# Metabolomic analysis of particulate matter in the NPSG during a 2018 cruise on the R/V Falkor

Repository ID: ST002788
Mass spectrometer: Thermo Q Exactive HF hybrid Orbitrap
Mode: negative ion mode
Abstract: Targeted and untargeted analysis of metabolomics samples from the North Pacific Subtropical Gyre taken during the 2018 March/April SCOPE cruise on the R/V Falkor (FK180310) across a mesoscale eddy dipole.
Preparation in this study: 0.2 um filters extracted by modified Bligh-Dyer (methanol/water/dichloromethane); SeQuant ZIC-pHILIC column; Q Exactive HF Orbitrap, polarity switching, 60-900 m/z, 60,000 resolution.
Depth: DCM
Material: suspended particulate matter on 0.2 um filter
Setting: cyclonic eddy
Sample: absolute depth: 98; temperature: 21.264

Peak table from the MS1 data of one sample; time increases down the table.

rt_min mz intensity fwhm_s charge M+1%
16.26 134.960 9.7e4 12 - -
16.27 122.035 4.6e5 11 - -
16.27 171.067 3.7e5 32 - -
16.27 61.009 2.3e5 57 - -
16.27 96.056 1.1e5 6 - -
16.27 115.003 1.1e5 12 - -
16.29 147.029 7.7e4 6 - -
16.30 60.869 5.7e5 13 - -
16.30 243.124 1.2e5 13 - -
16.30 198.956 1.2e5 5 - -
16.30 118.941 1.1e5 7 - -
16.30 160.979 1.1e5 16 - -
16.33 61.009 1.8e5 39 - -
16.35 61.002 4.3e5 8 - -
16.36 146.071 1.5e5 14 - -
16.36 155.070 1.0e5 24 - -
16.39 66.009 6.5e5 5 - -
16.39 131.035 5.6e5 15 - -
16.39 107.024 5.4e5 5 - -
16.39 150.066 4.2e5 8 - -
16.39 95.024 4.2e5 8 - -
16.39 108.019 4.1e5 5 - -
16.39 107.043 3.8e5 9 - -
16.39 175.062 3.7e5 7 - -
16.39 110.035 3.6e5 7 - -
16.39 125.035 3.4e5 4 - -
16.39 138.066 3.2e5 7 - -
16.39 162.066 3.1e5 6 - -
16.39 149.046 2.7e5 16 - -
16.39 161.046 2.5e5 6 - -
16.39 111.055 2.3e5 9 - -
16.39 146.035 2.2e5 6 - -
16.39 172.062 1.8e5 9 - -
16.39 150.030 1.8e5 6 - -
16.39 173.082 1.8e5 7 - -
16.39 119.024 1.8e5 13 - -
16.39 160.051 1.7e5 13 - -
16.39 152.046 1.6e5 28 - -
16.39 216.089 1.6e5 5 - -
16.39 191.056 1.4e5 11 - -
16.39 137.940 1.4e5 24 - -
16.39 178.061 1.2e5 14 - -
16.39 123.019 1.1e5 11 - -
16.39 110.043 1.0e5 6 - -
16.39 87.019 9.2e4 11 - -
16.39 110.024 7.7e4 9 - -
16.41 94.963 1.2e5 51 - -
16.42 128.034 1.3e5 25 - -
16.42 256.947 1.2e5 43 - -
16.44 135.982 1.0e5 18 - -
16.47 259.119 1.4e5 28 - -
16.47 100.039 1.2e5 35 - -
16.47 207.953 8.2e4 11 - -
16.47 180.958 7.7e4 9 - -
16.48 60.870 5.2e5 11 - -
16.48 60.974 1.7e5 55 - -
16.48 187.097 8.7e4 8 - -
16.52 243.124 9.3e4 12 - -
16.53 155.999 1.2e5 19 - -
16.55 157.086 1.1e5 25 - -
16.56 214.071 3.9e5 47 - -
16.56 203.057 8.0e4 14 - -
16.59 131.035 5.4e5 6 - -
16.59 157.051 4.1e5 15 - -
16.59 133.051 3.7e5 12 - -
16.59 186.078 3.6e5 5 - -
16.59 175.062 3.6e5 6 - -
16.59 172.062 2.2e5 10 - -
16.59 198.078 1.8e5 10 - -
16.59 133.040 1.6e5 20 - -
16.59 216.089 1.1e5 8 - -
16.61 120.056 6.1e5 7 - -
16.61 82.040 5.4e5 5 - -
16.61 110.035 5.1e5 5 - -
16.61 107.024 4.8e5 5 - -
16.61 108.019 4.6e5 5 - -
16.61 147.067 3.3e5 10 - -
16.61 121.040 3.2e5 6 - -
16.61 177.077 3.2e5 6 - -
16.61 138.066 3.2e5 5 - -
16.61 125.035 2.8e5 5 - -
16.61 137.035 2.6e5 14 - -
16.61 152.046 2.5e5 5 - -
16.61 149.046 2.5e5 5 - -
16.61 96.911 2.4e5 11 - -
16.61 93.008 2.3e5 12 - -
16.61 201.077 1.9e5 29 - -
16.61 112.039 1.7e5 11 - -
16.61 113.035 1.6e5 16 - -
16.61 166.061 1.6e5 13 - -
16.61 190.073 1.5e5 15 - -
16.61 135.055 1.2e5 5 - -
16.61 191.057 1.0e5 13 - -
16.61 187.097 9.5e4 11 - -
16.62 61.009 2.0e5 51 - -
16.62 72.008 1.3e5 14 - -
16.62 160.979 8.6e4 13 - -
16.64 61.017 2.8e5 7 - -
16.64 80.011 1.6e5 24 - -
16.64 289.130 9.3e4 25 - -
16.65 116.019 9.7e4 19 - -
16.67 60.974 1.7e5 22 - -
16.68 60.967 4.7e5 5 - -
16.68 112.998 9.0e4 5 - -
16.70 65.013 5.8e5 5 - -
16.70 114.935 2.6e5 66 - -
16.70 94.963 1.6e5 28 - -
16.70 116.024 1.1e5 5 - -
16.73 73.028 2.9e5 88 - -
16.77 83.993 1.1e5 5 - -
16.77 97.065 1.0e5 6 - -
16.77 348.870 1.0e5 15 - -
16.77 147.029 9.2e4 5 - -
16.77 272.925 7.9e4 6 - -
16.79 60.869 5.8e5 5 - -
16.79 227.321 1.9e5 28 - -
16.82 128.034 1.3e5 7 - -
16.82 136.076 1.2e5 6 - -
16.82 226.054 9.1e4 15 - -
16.83 61.010 2.2e5 27 - -
16.85 134.981 5.5e5 356 - -
16.86 61.001 6.2e5 5 - -
16.86 60.869 5.6e5 5 - -
16.86 173.104 1.7e5 22 - -
16.86 284.268 1.4e5 40 - -
16.88 174.067 9.3e4 19 - -
16.89 61.115 6.5e5 11 - -
16.89 160.979 1.2e5 12 - -
16.91 61.004 1.6e5 20 - -
16.93 60.967 3.7e5 5 - -
16.93 108.039 1.1e5 8 - -
16.96 120.056 5.3e5 6 - -
16.96 108.019 3.7e5 6 - -
16.96 98.024 3.6e5 5 - -
16.96 124.051 3.5e5 15 - -
16.96 175.062 3.5e5 5 - -
16.96 125.035 3.2e5 4 - -
16.96 161.046 2.2e5 14 - -
16.96 166.062 2.2e5 7 - -
16.96 140.046 1.9e5 25 - -
16.96 216.089 1.8e5 16 - -
16.96 152.046 1.8e5 18 - -
16.96 138.030 1.7e5 14 - -
16.96 108.056 1.6e5 15 - -
16.96 150.030 1.5e5 15 - -
16.96 139.050 1.4e5 8 - -
16.96 94.029 1.2e5 24 - -
16.96 135.055 1.2e5 9 - -
16.96 72.992 9.1e4 10 - -
16.97 160.062 1.1e5 7 - -
16.97 111.044 8.2e4 20 - -
16.99 277.130 1.8e5 54 - -
17.00 94.992 1.2e5 10 - -
17.00 97.065 9.0e4 8 - -
17.02 60.967 5.2e5 10 - -
17.02 95.979 1.4e5 23 - -
17.03 61.017 4.4e5 5 - -
17.03 61.027 2.9e5 26 - -
17.03 185.154 1.2e5 5 - -
17.06 105.045 6.5e5 13 - -
17.06 61.017 4.7e5 8 - -
17.06 107.043 4.4e5 6 - -
17.06 191.057 1.7e5 16 - -
17.06 213.149 1.6e5 104 - -
17.06 188.057 1.1e5 16 - -
17.08 111.055 2.1e5 9 - -
17.08 227.319 2.0e5 26 - -
17.08 116.933 1.4e5 61 - -
17.08 116.019 1.1e5 24 - -
17.11 131.035 6.4e5 13 - -
17.11 65.997 6.1e5 8 - -
17.11 134.035 6.0e5 19 - -
17.11 107.024 4.9e5 5 - -
17.11 111.019 2.3e5 15 - -
17.11 139.050 1.7e5 9 - -
17.11 108.056 1.6e5 5 - -
17.11 60.979 1.6e5 18 - -
17.11 96.056 1.6e5 15 - -
17.11 112.039 1.2e5 15 - -
17.11 100.039 1.2e5 7 - -
17.11 135.030 1.1e5 5 - -
17.11 210.078 1.1e5 16 - -
17.11 117.003 1.1e5 19 - -
17.11 184.062 9.7e4 8 - -
17.11 204.089 8.8e4 9 - -
17.14 192.972 1.8e5 89 - -
17.14 207.953 1.2e5 7 - -
17.14 61.006 1.2e5 6 - -
17.17 80.011 1.5e5 56 - -
17.20 171.138 1.4e5 65 - -
17.20 60.016 1.2e5 7 - -
17.20 83.993 1.2e5 14 - -
17.21 81.045 5.8e5 8 - -
17.21 95.024 5.1e5 5 - -
17.21 108.019 4.2e5 4 - -
17.21 97.040 3.2e5 5 - -
17.21 69.008 2.4e5 16 - -
17.21 202.073 2.4e5 43 - -
17.21 133.040 2.2e5 27 - -
17.21 94.029 2.1e5 4 - -
17.21 96.911 1.7e5 6 - -
17.21 60.975 1.6e5 6 - -
17.21 134.071 1.5e5 9 - -
17.21 133.059 1.4e5 22 - -
17.21 98.035 1.3e5 13 - -
17.21 128.034 1.2e5 7 - -
17.24 91.021 2.3e5 60 - -
17.26 164.046 1.7e5 45 - -
17.28 227.321 2.0e5 29 - -
17.29 60.869 6.5e5 10 - -
17.29 155.999 1.4e5 62 - -
17.29 129.018 1.2e5 50 - -
17.31 94.913 2.3e5 13 - -
17.31 135.055 1.4e5 11 - -
17.31 213.149 9.0e4 17 - -
17.31 136.076 8.6e4 12 - -
17.32 163.062 5.9e5 12 - -
17.32 171.067 5.7e5 11 - -
17.32 90.009 5.2e5 5 - -
17.32 150.066 5.0e5 40 - -
17.32 133.051 4.7e5 10 - -
17.32 162.067 4.2e5 5 - -
17.32 173.046 3.7e5 11 - -
17.32 189.078 3.5e5 5 - -
17.32 187.062 3.2e5 6 - -
17.32 186.078 2.9e5 8 - -
17.32 144.056 2.7e5 34 - -
17.32 89.013 2.4e5 8 - -
17.32 198.078 2.2e5 15 - -
17.32 174.066 2.0e5 5 - -
17.32 190.073 1.9e5 13 - -
17.32 216.089 1.9e5 11 - -
17.32 60.974 1.6e5 18 - -
17.32 156.056 1.6e5 8 - -
17.32 191.056 1.6e5 10 - -
17.32 178.062 1.5e5 5 - -
17.32 184.062 1.4e5 11 - -
17.32 225.089 1.3e5 8 - -
17.32 228.089 1.3e5 5 - -
17.32 256.947 1.2e5 48 - -
17.32 147.030 1.1e5 28 - -
17.32 123.019 1.1e5 16 - -
17.32 164.082 1.1e5 9 - -
17.32 108.039 1.1e5 8 - -
17.32 188.057 1.0e5 8 - -
17.32 200.094 9.3e4 15 - -
17.34 171.102 1.5e5 70 - -
17.34 137.940 1.3e5 26 - -
17.34 284.268 1.0e5 5 - -
17.35 61.002 3.3e5 12 - -
17.35 160.979 1.4e5 24 - -
17.35 139.050 1.2e5 6 - -
17.35 183.067 1.0e5 6 - -
17.35 127.050 9.4e4 12 - -
17.37 166.054 1.0e5 60 - -
17.38 60.869 6.1e5 14 - -
17.38 117.003 9.7e4 29 - -
17.41 69.008 1.9e5 10 - -
17.43 227.318 1.9e5 10 - -
17.43 120.019 1.3e5 21 - -
17.43 100.039 1.1e5 30 - -
17.43 97.065 1.1e5 12 - -
17.44 118.941 1.1e5 5 - -
17.46 87.008 4.2e5 173 - -
17.46 190.974 4.0e5 226 - -
17.47 61.027 2.2e5 17 - -
17.47 289.130 1.1e5 9 - -
17.50 113.035 1.4e5 24 - -
17.50 139.050 1.1e5 5 - -
17.52 146.071 2.1e5 8 - -
17.52 164.046 1.6e5 5 - -
17.52 150.030 1.6e5 4 - -
17.52 184.007 1.0e5 25 - -
17.52 108.056 1.0e5 5 - -
17.53 61.010 1.3e5 6 - -
17.53 100.003 1.1e5 14 - -
17.56 61.009 1.7e5 33 - -
17.56 112.984 1.2e5 59 - -
17.58 123.901 3.4e5 142 - -
17.61 226.054 9.9e4 5 - -
17.62 60.869 6.3e5 6 - -
17.66 108.056 1.2e5 15 - -
17.66 94.992 1.1e5 26 - -
17.66 201.113 8.0e4 7 - -
17.67 133.984 5.5e5 185 - -
17.67 201.077 1.7e5 10 - -
17.69 123.055 4.6e5 9 - -
17.69 65.997 4.6e5 8 - -
17.69 124.050 3.9e5 5 - -
17.69 110.035 3.6e5 10 - -
17.69 108.019 3.5e5 5 - -
17.69 111.055 3.0e5 5 - -
17.69 152.046 2.4e5 5 - -
17.69 178.062 1.2e5 6 - -
17.69 139.050 1.0e5 7 - -
17.69 135.030 8.4e4 6 - -
17.69 135.982 8.2e4 13 - -
17.69 180.957 8.1e4 7 - -
17.70 120.056 6.2e5 18 - -
17.70 131.035 6.2e5 6 - -
17.70 134.035 6.1e5 6 - -
17.70 130.040 5.6e5 8 - -
17.70 157.051 4.8e5 6 - -
17.70 159.067 4.7e5 16 - -
17.70 95.024 3.6e5 5 - -
17.70 93.008 3.2e5 25 - -
17.70 90.009 3.1e5 25 - -
17.70 121.040 2.9e5 8 - -
17.70 119.024 2.9e5 6 - -
17.70 177.077 2.3e5 9 - -
17.70 202.073 2.3e5 7 - -
17.70 172.062 2.3e5 15 - -
17.70 166.061 2.0e5 27 - -
17.70 164.046 1.7e5 6 - -
17.70 89.013 1.6e5 15 - -
17.70 96.911 1.6e5 16 - -
17.70 120.019 1.6e5 6 - -
17.70 191.056 1.4e5 5 - -
17.70 96.056 1.2e5 5 - -
17.70 83.993 1.1e5 10 - -
17.70 213.089 1.1e5 5 - -
17.70 204.089 9.7e4 4 - -
17.72 179.057 8.4e4 5 - -
17.73 60.974 2.0e5 20 - -
17.73 64.000 1.2e5 18 - -
17.73 108.039 9.7e4 6 - -
17.75 141.965 9.0e4 8 - -
17.78 259.119 1.5e5 33 - -
17.78 111.044 9.1e4 8 - -
17.79 166.054 9.2e4 16 - -
17.81 215.092 1.4e5 56 - -
17.81 116.019 9.7e4 15 - -
17.82 147.067 3.1e5 9 - -
17.82 96.008 2.2e5 10 - -
17.82 277.130 1.7e5 13 - -
17.82 94.963 1.6e5 78 - -
17.82 138.019 8.1e4 9 - -
17.84 61.036 2.5e5 18 - -
17.84 158.007 1.6e5 68 - -
17.84 105.959 1.4e5 85 - -
17.84 125.899 1.2e5 13 - -
17.85 216.089 2.0e5 12 - -
17.85 191.093 1.0e5 5 - -
17.85 243.124 8.5e4 8 - -
17.87 150.030 1.5e5 16 - -
17.87 103.039 1.4e5 48 - -
17.87 180.958 9.2e4 5 - -
17.88 60.957 1.9e5 10 - -
17.88 100.039 1.4e5 11 - -
17.88 284.268 1.2e5 29 - -
17.88 160.062 1.0e5 6 - -
17.90 155.071 1.0e5 10 - -
17.91 61.002 5.1e5 7 - -
17.91 171.138 1.4e5 12 - -
17.91 95.979 1.2e5 24 - -
17.93 60.869 5.5e5 9 - -
17.93 100.984 2.9e5 85 - -
17.93 179.057 1.4e5 12 - -
17.93 134.071 1.3e5 5 - -
17.93 213.149 1.2e5 16 - -
17.94 163.062 5.9e5 18 - -
17.94 175.062 4.6e5 5 - -
17.94 206.952 3.3e5 34 - -
17.94 99.019 2.5e5 9 - -
17.94 133.040 2.4e5 13 - -
17.94 146.035 2.4e5 13 - -
17.94 174.067 1.6e5 12 - -
17.94 120.019 1.3e5 16 - -
17.94 191.057 1.3e5 14 - -
17.94 97.065 1.0e5 7 - -
17.94 225.089 1.0e5 14 - -
17.94 83.993 9.8e4 11 - -
17.96 124.051 3.5e5 13 - -
17.96 125.035 2.5e5 18 - -
17.96 61.027 2.4e5 6 - -
17.96 69.008 2.2e5 16 - -
17.96 110.043 1.2e5 9 - -
17.96 96.911 1.1e5 14 - -
17.96 191.093 9.1e4 7 - -
17.97 118.040 6.3e5 12 - -
17.97 107.024 6.0e5 6 - -
17.97 66.009 6.0e5 8 - -
17.97 108.019 3.9e5 5 - -
17.97 149.046 3.0e5 14 - -
17.97 137.035 2.5e5 7 - -
17.97 116.024 2.1e5 29 - -
17.97 123.019 1.8e5 11 - -
17.97 140.046 1.6e5 14 - -
17.97 135.055 1.6e5 35 - -
17.97 139.050 1.5e5 12 - -
17.97 219.088 1.0e5 9 - -
17.99 164.046 1.8e5 16 - -
17.99 96.056 1.2e5 13 - -
17.99 64.000 1.1e5 12 - -
18.01 60.967 5.2e5 10 - -
18.02 117.003 9.9e4 9 - -
18.04 203.093 1.6e5 31 - -
18.04 119.060 1.3e5 12 - -
18.04 193.073 1.1e5 12 - -
18.05 129.018 1.2e5 53 - -
